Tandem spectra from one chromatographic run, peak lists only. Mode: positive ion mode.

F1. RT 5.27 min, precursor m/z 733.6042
x = [184.0726, 675.5375, 733.6049];
height = [28, 100, 25];

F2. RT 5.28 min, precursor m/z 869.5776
x = [184.0723, 675.5444];
height = [24, 100];

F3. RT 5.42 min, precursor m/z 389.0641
x = [116.9680, 195.0358, 371.0554, 389.0659];
height = [23, 100, 23, 9];

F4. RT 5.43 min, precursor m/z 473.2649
x = [59.0653, 195.0328, 195.0418, 237.0900, 279.0956];
height = [61, 55, 24, 26, 100];

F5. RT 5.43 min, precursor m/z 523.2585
x = [107.0519, 129.0703, 131.0882, 159.0229, 159.0793, 215.0715, 523.2612];
height = [11, 2, 4, 6, 45, 6, 100];

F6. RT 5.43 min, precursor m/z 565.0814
x = [116.9699, 195.0357, 268.9454, 310.9982, 329.0053, 371.0533, 565.0823];
height = [5, 27, 5, 7, 12, 100, 9];

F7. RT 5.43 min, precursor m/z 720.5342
x = [229.1095, 621.3465, 720.5359];
height = [5, 100, 42];

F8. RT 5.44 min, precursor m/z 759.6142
x = [184.0730, 185.0761, 701.5605];
height = [82, 5, 100];

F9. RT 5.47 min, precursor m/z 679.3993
x = [59.0617, 184.0734, 185.0748, 496.4444, 537.1429, 581.2791, 621.3378, 621.3560, 679.3965];
height = [5, 12, 3, 1, 1, 1, 4, 2, 100];

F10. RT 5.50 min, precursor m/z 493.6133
x = [251.0520, 252.0501, 307.1214, 308.1090, 364.1787, 367.3548, 368.8807, 420.2433, 430.3771, 447.3577, 448.3579, 476.2954, 476.3123, 476.3228];
height = [8, 34, 8, 19, 100, 12, 9, 67, 10, 14, 49, 73, 22, 18];

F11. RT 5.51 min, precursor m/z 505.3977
x = [59.0631, 391.3464, 444.9817, 470.3839, 488.3408, 505.3979];
height = [35, 3, 14, 3, 1, 100];

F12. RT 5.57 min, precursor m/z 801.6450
x = [184.0720, 429.3694, 514.2545, 596.4744, 617.4484, 618.4576, 739.5084, 741.4446, 741.4782, 742.4468, 743.5533, 799.0493, 801.6456];
height = [30, 4, 2, 5, 5, 38, 11, 2, 2, 41, 2, 3, 100];

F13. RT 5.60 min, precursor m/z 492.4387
x = [57.0704, 251.0432, 307.1069, 363.1715, 363.1952, 419.2220, 419.2367, 429.3780, 475.2957, 492.4416];
height = [4, 24, 39, 100, 17, 12, 26, 11, 90, 62];

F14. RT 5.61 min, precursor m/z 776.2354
x = [184.0737, 223.0631, 266.9988, 281.0539, 341.0161, 355.0704, 371.1000, 429.0855, 445.1202, 503.1087, 519.1437, 717.4570, 741.1978, 776.2310];
height = [17, 6, 8, 13, 18, 29, 31, 16, 28, 14, 11, 9, 10, 100];

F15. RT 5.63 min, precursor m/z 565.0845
x = [116.9680, 195.0359, 329.0069, 371.0571];
height = [4, 24, 11, 100];

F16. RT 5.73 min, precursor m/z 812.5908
x = [184.0735, 754.5386, 812.6018];
height = [17, 100, 43];

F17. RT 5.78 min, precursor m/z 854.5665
x = [184.0732, 577.5178, 801.5489, 837.5470, 854.5706];
height = [15, 11, 1, 1, 100];

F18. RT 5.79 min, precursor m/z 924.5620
x = [184.0731, 730.5396, 924.5729];
height = [12, 100, 25];

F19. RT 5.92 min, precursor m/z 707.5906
x = [184.0731, 185.0749, 186.0770, 187.0829, 703.5625, 703.5869, 705.3365, 707.5873];
height = [26, 9, 11, 4, 1, 1, 2, 100];

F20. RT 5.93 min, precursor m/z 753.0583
x = [184.0734, 542.4974, 619.4727, 666.4834, 685.5679, 703.5773, 703.6224, 725.5595, 743.4630, 753.0563];
height = [53, 22, 23, 31, 5, 74, 5, 100, 14, 19];

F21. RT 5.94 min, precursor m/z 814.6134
x = [184.0732, 756.5544, 814.6054];
height = [15, 100, 17];

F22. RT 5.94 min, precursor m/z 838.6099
x = [184.0737, 780.5555, 838.6107];
height = [12, 100, 12];

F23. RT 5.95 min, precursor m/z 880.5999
x = [603.5368, 781.5667, 863.5724, 880.5983];
height = [100, 7, 11, 13];

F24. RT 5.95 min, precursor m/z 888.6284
x = [184.0730, 603.5283, 628.5417, 830.5695];
height = [7, 4, 14, 100];

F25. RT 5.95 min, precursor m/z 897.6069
x = [184.0732, 703.5767, 897.6043];
height = [18, 100, 15];

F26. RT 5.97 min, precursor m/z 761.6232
x = [184.0740, 703.5781, 761.6160];
height = [26, 100, 15];

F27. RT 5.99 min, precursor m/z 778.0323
x = [184.0733, 185.0784, 595.4722, 666.4835, 719.4579, 756.5541, 757.5587, 758.5613];
height = [72, 6, 18, 4, 16, 100, 85, 39];

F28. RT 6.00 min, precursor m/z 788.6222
x = [184.0734, 647.5063, 730.5404, 780.5559, 788.6265];
height = [19, 13, 6, 16, 100];

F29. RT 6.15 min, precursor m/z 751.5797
x = [476.3099, 478.3410, 568.5056, 692.4985, 706.5298, 751.5729];
height = [2, 1, 15, 25, 2, 100];

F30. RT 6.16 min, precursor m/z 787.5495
x = [184.0731, 185.0779, 727.5580, 728.4630, 729.5923, 732.5406, 733.5667, 754.5240, 770.5533];
height = [76, 8, 11, 9, 100, 9, 6, 5, 5];

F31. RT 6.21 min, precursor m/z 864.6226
x = [184.0732, 806.5695, 864.6246];
height = [11, 100, 12];

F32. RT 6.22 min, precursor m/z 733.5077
x = [184.0741, 185.0772];
height = [100, 24];

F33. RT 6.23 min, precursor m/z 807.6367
x = [125.0008, 184.0741, 185.0769, 804.9838];
height = [8, 100, 36, 18];

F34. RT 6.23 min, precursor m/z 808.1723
x = [184.0739, 185.0769, 186.0783];
height = [100, 23, 4];

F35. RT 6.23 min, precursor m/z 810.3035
x = [184.0740, 185.0771, 186.0774, 794.5748, 795.5793, 806.5695, 807.5710, 808.5708];
height = [100, 35, 23, 7, 11, 8, 10, 15];

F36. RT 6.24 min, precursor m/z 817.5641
x = [184.0736, 645.4857, 759.5765, 769.4793, 806.5710, 807.5737, 808.5791, 809.5810, 810.5886];
height = [26, 17, 17, 19, 100, 19, 22, 21, 11];

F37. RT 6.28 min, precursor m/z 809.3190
x = [184.0741, 185.0771, 186.0782];
height = [100, 21, 10];

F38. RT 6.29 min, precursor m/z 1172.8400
x = [184.0737, 758.5736, 780.5563, 782.5708, 783.5734, 804.5551, 805.5535, 806.5692, 1172.8423];
height = [7, 19, 8, 100, 8, 14, 7, 15, 12];

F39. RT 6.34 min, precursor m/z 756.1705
x = [184.0729, 734.5828, 735.5753, 754.5671];
height = [100, 8, 6, 5];

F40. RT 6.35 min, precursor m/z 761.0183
x = [184.0735, 185.0766, 186.0778];
height = [100, 31, 13];

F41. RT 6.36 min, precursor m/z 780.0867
x = [184.0736, 185.0768, 597.4863, 721.4767, 758.5694, 759.5733, 760.5760];
height = [63, 8, 6, 7, 65, 100, 49];

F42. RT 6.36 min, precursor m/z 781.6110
x = [146.9816, 184.0734, 185.0760, 576.5134, 597.4907, 598.4874, 621.4836, 721.4798, 722.4812, 745.4777, 758.5681, 759.5754, 760.5869, 761.5804];
height = [10, 100, 9, 16, 21, 74, 11, 19, 93, 9, 60, 20, 13, 13];

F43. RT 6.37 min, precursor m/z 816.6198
x = [184.0736, 758.5719, 816.6251];
height = [14, 100, 14];

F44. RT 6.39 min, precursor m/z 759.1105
x = [125.0003, 184.0733, 185.0762, 756.1346];
height = [8, 100, 16, 4];

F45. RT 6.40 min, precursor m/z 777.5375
x = [184.0717, 478.3294, 502.3299, 521.3057, 575.4999, 579.5336, 637.4208, 649.4222, 737.4490, 758.5729, 759.5619, 759.5944, 761.5693, 777.5441];
height = [6, 11, 16, 2, 4, 4, 2, 5, 6, 18, 3, 2, 2, 100];

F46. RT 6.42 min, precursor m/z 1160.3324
x = [184.0738, 717.5973, 721.4789, 745.4718, 758.5675, 759.5721, 770.5565, 780.5515, 781.5488, 782.5691, 783.5718, 804.5525, 808.5831, 1160.3325];
height = [11, 5, 9, 8, 100, 19, 9, 97, 27, 44, 6, 41, 9, 65];

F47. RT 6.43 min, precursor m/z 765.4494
x = [184.0731, 579.5309, 580.5387, 623.4993, 624.5063];
height = [5, 6, 23, 8, 100];

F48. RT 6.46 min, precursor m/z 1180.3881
x = [184.0732, 758.5718, 759.5751, 760.5751, 782.5700, 783.5742, 784.5867, 785.5845, 786.5898, 808.5861, 809.5894, 810.5941];
height = [13, 100, 63, 17, 15, 14, 85, 24, 4, 26, 26, 8];

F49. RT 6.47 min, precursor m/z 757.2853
x = [184.0741, 185.0773, 599.5009, 712.4283, 732.5481, 733.5556, 755.1215, 755.4684, 755.5349];
height = [100, 10, 17, 6, 9, 8, 8, 13, 13];

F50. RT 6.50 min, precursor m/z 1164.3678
x = [184.0743, 758.5713, 759.5750, 760.5782, 782.5646, 784.5835, 785.5886, 786.5899, 809.5873];
height = [15, 62, 53, 21, 5, 100, 99, 33, 5];

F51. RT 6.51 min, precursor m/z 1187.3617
x = [184.0737, 746.5702, 758.5677, 759.5763, 782.5718, 784.5854, 785.5846, 786.5923, 806.5686, 807.5670, 808.5884, 809.5884, 831.5626, 1187.3578];
height = [20, 10, 54, 21, 38, 93, 28, 9, 52, 27, 100, 25, 9, 35];

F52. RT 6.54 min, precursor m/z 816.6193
x = [184.0737, 758.5714, 816.6090];
height = [15, 100, 28];

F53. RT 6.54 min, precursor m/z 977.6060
x = [184.0749, 782.5680, 783.5775, 784.5909, 785.5945, 977.6057];
height = [11, 18, 100, 6, 5, 35];

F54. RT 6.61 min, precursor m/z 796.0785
x = [184.0732, 185.0786, 623.5004, 624.5070, 747.4877, 748.5012, 766.5758, 784.5835, 785.5884, 786.5887, 790.5728, 796.0759];
height = [100, 5, 10, 10, 10, 10, 40, 74, 61, 6, 8, 14];

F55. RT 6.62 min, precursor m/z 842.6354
x = [184.0734, 784.5850, 842.6381];
height = [11, 100, 15];

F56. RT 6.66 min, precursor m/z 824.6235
x = [184.0731, 766.5755, 824.6147];
height = [16, 100, 44];

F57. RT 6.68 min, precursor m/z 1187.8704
x = [184.0731, 758.5698, 759.5742, 766.5774, 772.5888, 773.5884, 784.5864, 785.5923, 806.5649, 807.5695, 808.5827, 809.5960, 810.6051, 1187.8677];
height = [15, 34, 9, 8, 27, 15, 100, 42, 24, 15, 39, 15, 12, 39];

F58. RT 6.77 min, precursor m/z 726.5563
x = [204.1851, 280.2729, 361.2754, 362.2768, 363.2802, 364.2649, 365.2641, 366.2674, 439.3016, 485.2892, 486.2854, 567.5085, 584.5132, 585.5204];
height = [6, 8, 58, 100, 72, 31, 55, 33, 7, 11, 18, 8, 8, 96];

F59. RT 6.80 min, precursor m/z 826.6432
x = [184.0722, 768.5872, 826.6419];
height = [17, 100, 20];

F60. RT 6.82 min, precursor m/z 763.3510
x = [184.0736, 185.0767, 186.0777];
height = [100, 38, 24];

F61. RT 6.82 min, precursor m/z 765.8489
x = [124.9988, 184.0727, 185.0768, 186.0771, 187.0823, 579.5423, 580.5232, 580.5392, 624.4897, 624.5146, 624.5445, 625.5095, 706.4866, 763.1414];
height = [6, 100, 44, 53, 18, 7, 20, 51, 8, 19, 11, 32, 9, 14];

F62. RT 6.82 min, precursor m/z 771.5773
x = [184.0735, 185.0777, 599.5009, 723.4909, 760.5837, 761.5854, 762.5886, 763.5900, 764.5928];
height = [51, 6, 10, 14, 100, 16, 10, 12, 4];

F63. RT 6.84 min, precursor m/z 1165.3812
x = [184.0729, 760.5818, 761.5864, 762.5908, 810.5997, 811.6038];
height = [9, 100, 21, 4, 47, 4];

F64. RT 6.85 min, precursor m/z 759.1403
x = [184.0733, 185.0762];
height = [100, 9];

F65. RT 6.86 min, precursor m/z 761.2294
x = [124.9998, 184.0730, 185.0761, 759.1410];
height = [5, 100, 22, 6];

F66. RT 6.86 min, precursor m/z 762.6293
x = [184.0733, 185.0763, 186.0779, 760.1439];
height = [100, 48, 21, 8];

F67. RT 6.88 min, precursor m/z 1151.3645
x = [184.0739, 599.5128, 723.4893, 748.5945, 760.5857, 761.5864, 782.5696, 783.5627, 1151.3657];
height = [8, 4, 5, 7, 100, 16, 85, 9, 26];

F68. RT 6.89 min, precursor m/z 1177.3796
x = [184.0737, 760.5854, 761.5894, 834.6002, 835.6041];
height = [8, 100, 14, 52, 8];

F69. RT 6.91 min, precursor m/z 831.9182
x = [184.0734, 810.6000, 811.6037, 812.6091];
height = [38, 100, 95, 14];

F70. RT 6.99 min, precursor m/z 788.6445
x = [125.0002, 184.0729, 185.0761, 186.0777, 786.0768];
height = [5, 100, 53, 23, 11];

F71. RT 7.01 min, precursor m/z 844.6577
x = [184.0731, 786.6003, 844.6519];
height = [11, 100, 14];

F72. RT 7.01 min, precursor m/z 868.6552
x = [184.0729, 810.6008, 868.6489];
height = [11, 100, 17];

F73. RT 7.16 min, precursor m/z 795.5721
x = [184.0732, 185.0765, 654.5546, 760.5837, 761.5876, 786.5996, 787.6038];
height = [43, 4, 40, 7, 5, 100, 78];

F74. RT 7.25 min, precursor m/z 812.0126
x = [184.0736];
height = [100];

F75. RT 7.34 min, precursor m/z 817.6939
x = [184.0735, 759.6354, 817.6823];
height = [23, 100, 42];

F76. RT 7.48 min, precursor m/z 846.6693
x = [184.0733, 788.6154, 846.6689];
height = [10, 100, 16];

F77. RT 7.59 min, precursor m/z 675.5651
x = [59.0632, 184.0726, 195.0341, 507.2716, 658.4669, 675.5663];
height = [28, 5, 4, 2, 1, 100];

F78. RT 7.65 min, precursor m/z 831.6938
x = [184.0741, 773.6550, 831.6970];
height = [26, 55, 100];

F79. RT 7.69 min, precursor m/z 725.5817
x = [59.0625, 496.2827, 552.3350, 553.3469, 608.3964, 609.3942, 663.4644, 664.4476, 664.4966, 665.4579, 666.4763, 667.2410, 708.4686, 725.5892];
height = [14, 2, 5, 9, 7, 9, 5, 12, 3, 21, 3, 6, 10, 100];

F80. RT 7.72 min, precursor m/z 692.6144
x = [100.1131, 319.2104, 320.1953, 383.1495, 439.2095, 495.2637, 551.3250, 632.4531, 632.4818, 657.3711, 674.6636, 675.4361, 690.3339, 692.6183];
height = [32, 6, 4, 7, 12, 33, 26, 5, 9, 3, 5, 9, 3, 100];

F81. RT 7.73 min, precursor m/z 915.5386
x = [195.0365, 253.0909, 721.5071, 857.4855, 915.5487];
height = [12, 31, 100, 6, 14];

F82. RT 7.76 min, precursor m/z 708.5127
x = [439.2051, 495.2640, 551.3308, 607.3925, 651.2062, 663.4535, 667.2370, 708.5117];
height = [4, 23, 25, 38, 6, 70, 43, 100];

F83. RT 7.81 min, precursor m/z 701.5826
x = [59.0625, 195.0349, 521.5129, 701.5831];
height = [25, 4, 8, 100];

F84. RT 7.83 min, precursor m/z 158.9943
x = [54.9895, 57.9380, 71.9552, 98.9788, 126.9662];
height = [22, 14, 16, 100, 7];

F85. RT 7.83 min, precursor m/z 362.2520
x = [81.0731, 149.1380, 159.1117, 215.1822, 233.1935, 251.2011, 269.2109, 308.2251, 320.9651, 326.2351, 344.2301, 344.2485, 345.2671, 362.2510];
height = [12, 9, 8, 13, 13, 21, 14, 44, 26, 100, 14, 28, 9, 67];

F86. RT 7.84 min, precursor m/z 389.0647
x = [116.9683, 195.0365, 371.0538, 389.0634];
height = [27, 100, 17, 6];

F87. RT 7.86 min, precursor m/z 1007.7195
x = [184.0734, 813.6832, 1007.7106];
height = [13, 100, 17];

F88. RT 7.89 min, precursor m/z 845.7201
x = [184.0736, 787.6699, 845.7227];
height = [19, 100, 16];

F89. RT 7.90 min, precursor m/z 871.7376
x = [184.0730, 813.6841, 871.7375];
height = [17, 100, 14];

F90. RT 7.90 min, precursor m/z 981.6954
x = [184.0731, 787.6694, 981.6987];
height = [14, 100, 19];

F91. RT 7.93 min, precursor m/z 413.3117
x = [148.8887, 162.9464, 195.0351, 232.9820, 250.9921, 264.2705, 293.0051, 311.0147, 353.0259, 353.0596, 396.2137, 396.2642, 404.3062, 413.3116];
height = [9, 8, 5, 81, 20, 5, 100, 23, 14, 9, 4, 5, 16, 54];

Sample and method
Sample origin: Homo sapiens
Run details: clinical group: stopped therapy within 6 months due to arthralgia; treatment: before aromatase inhibitor therapy; time: baseline; material: serum; method: positive mode
Data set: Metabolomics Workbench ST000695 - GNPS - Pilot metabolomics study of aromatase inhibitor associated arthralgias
